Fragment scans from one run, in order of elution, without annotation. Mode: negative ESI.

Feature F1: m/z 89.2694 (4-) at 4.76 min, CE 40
60.112 (307)
61.195 (360)
69.155 (428)
73.089 (335)
79.988 (330)
82.488 (362)
227.011 (999)
269.485 (403)
304.236 (422)
304.271 (708)

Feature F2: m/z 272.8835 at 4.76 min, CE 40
61.988 (229)
99.926 (51)
116.929 (999)
124.991 (81)
272.883 (336)

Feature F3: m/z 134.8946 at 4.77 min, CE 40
55.019 (46)
69.035 (85)
87.045 (97)
99.926 (90)
134.895 (999)

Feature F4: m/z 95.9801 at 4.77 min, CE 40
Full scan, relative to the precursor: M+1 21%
77.970 (999)
95.981 (318)

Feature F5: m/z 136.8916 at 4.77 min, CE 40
65.001 (36)
71.014 (18)
86.944 (17)
99.926 (42)
117.017 (19)
136.892 (999)

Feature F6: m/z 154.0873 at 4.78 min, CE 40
85.004 (322)
111.020 (154)
127.026 (566)
154.087 (999)

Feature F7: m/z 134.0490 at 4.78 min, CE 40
52.993 (153)
63.975 (167)
99.926 (258)
126.062 (169)
134.048 (999)

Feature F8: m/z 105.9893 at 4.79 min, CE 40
53.149 (40)
59.996 (999)
78.959 (461)
105.989 (144)

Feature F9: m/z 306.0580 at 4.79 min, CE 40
61.988 (999)
116.928 (64)

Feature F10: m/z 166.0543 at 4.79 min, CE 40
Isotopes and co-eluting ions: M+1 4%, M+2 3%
68.996 (999)
79.957 (564)
80.957 (57)

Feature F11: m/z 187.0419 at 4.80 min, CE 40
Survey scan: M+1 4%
71.014 (37)
115.021 (721)
187.042 (999)

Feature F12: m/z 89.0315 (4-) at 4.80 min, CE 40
64.498 (789)
69.677 (685)
70.350 (650)
71.014 (676)
75.856 (668)
79.742 (669)
81.746 (703)
84.582 (622)
92.254 (763)
103.886 (615)
161.281 (729)
169.628 (619)
304.254 (999)

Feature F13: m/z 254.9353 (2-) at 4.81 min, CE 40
63.807 (71)
63.811 (73)
65.998 (137)
99.926 (71)
111.020 (91)
115.920 (83)
123.949 (74)
125.929 (999)
143.939 (46)
157.918 (76)
166.954 (52)
167.940 (97)
168.935 (48)
210.945 (520)
254.936 (133)

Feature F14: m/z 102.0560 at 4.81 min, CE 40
73.029 (680)
102.056 (999)

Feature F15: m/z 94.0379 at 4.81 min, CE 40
66.035 (20)
66.043 (24)
76.970 (169)
94.038 (999)

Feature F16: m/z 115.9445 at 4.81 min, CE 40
74.025 (273)
99.926 (999)
115.945 (324)

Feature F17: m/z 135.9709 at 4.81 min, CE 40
80.965 (77)
100.926 (112)
109.942 (999)
135.971 (593)

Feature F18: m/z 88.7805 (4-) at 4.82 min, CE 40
53.448 (460)
71.014 (999)
131.225 (420)
141.426 (425)
193.845 (469)
230.641 (486)
239.012 (426)
245.831 (421)

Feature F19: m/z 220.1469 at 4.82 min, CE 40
55.036 (15)
148.053 (68)
205.124 (307)
220.147 (999)

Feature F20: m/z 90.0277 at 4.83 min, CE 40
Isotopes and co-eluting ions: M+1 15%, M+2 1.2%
50.304 (38)
54.247 (39)
76.285 (40)
90.028 (999)

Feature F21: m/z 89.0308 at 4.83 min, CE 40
53.848 (810)
56.578 (999)
58.402 (838)
59.816 (808)
70.612 (941)

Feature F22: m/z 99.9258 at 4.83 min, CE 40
58.030 (33)
64.478 (19)
99.926 (999)

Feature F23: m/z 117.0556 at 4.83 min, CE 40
99.926 (999)

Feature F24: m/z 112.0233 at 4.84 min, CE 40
75.042 (557)
89.014 (514)
112.023 (999)

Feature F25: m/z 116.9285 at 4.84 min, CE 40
100.926 (999)

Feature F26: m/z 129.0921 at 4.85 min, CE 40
57.035 (154)
60.023 (172)
129.092 (999)

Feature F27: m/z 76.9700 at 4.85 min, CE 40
59.967 (26)
59.985 (8)
76.970 (999)

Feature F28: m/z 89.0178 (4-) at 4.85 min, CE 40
51.933 (483)
71.014 (999)
87.009 (474)
87.169 (497)
150.572 (440)
151.395 (461)
166.516 (435)
182.381 (473)
230.179 (659)
235.779 (485)
261.848 (476)

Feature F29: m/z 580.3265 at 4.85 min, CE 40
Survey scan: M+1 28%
51.909 (722)
304.253 (907)
403.895 (721)
433.244 (999)

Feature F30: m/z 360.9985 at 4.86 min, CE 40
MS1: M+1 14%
99.926 (186)
116.929 (999)
200.859 (142)
200.934 (45)
229.075 (52)
304.265 (55)
337.245 (40)

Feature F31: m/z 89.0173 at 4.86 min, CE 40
51.308 (999)
62.061 (970)

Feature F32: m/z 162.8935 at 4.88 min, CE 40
89.043 (19)
116.921 (333)
119.050 (24)
133.066 (48)
145.891 (67)
147.081 (29)
162.894 (999)

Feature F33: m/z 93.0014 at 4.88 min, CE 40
65.040 (999)
74.991 (503)
93.002 (236)

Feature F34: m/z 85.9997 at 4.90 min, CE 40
52.670 (24)
64.866 (24)
86.000 (999)

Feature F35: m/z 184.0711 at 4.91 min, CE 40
98.025 (161)
140.082 (999)
156.937 (299)
184.071 (806)

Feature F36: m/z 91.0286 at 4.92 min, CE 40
59.014 (106)
59.967 (70)
74.991 (999)
91.029 (79)

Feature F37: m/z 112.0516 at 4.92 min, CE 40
52.862 (32)
60.044 (34)
62.541 (33)
65.610 (32)
73.316 (33)
76.742 (32)
82.602 (33)
112.052 (999)

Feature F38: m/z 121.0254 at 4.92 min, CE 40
50.044 (158)
93.034 (999)

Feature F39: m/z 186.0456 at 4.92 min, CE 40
114.025 (718)
125.097 (73)
186.046 (999)

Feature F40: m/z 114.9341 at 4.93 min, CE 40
97.931 (335)
114.934 (999)

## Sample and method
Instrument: Thermo Q Exactive HF-X Orbitrap
Run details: method: negative ion data-dependent MS/MS; run type: pooled QC; material: Blood (serum); chromatography: HILIC; SeQuant ZIC- pHILIC (150 x 2.1mm,5um)
Title: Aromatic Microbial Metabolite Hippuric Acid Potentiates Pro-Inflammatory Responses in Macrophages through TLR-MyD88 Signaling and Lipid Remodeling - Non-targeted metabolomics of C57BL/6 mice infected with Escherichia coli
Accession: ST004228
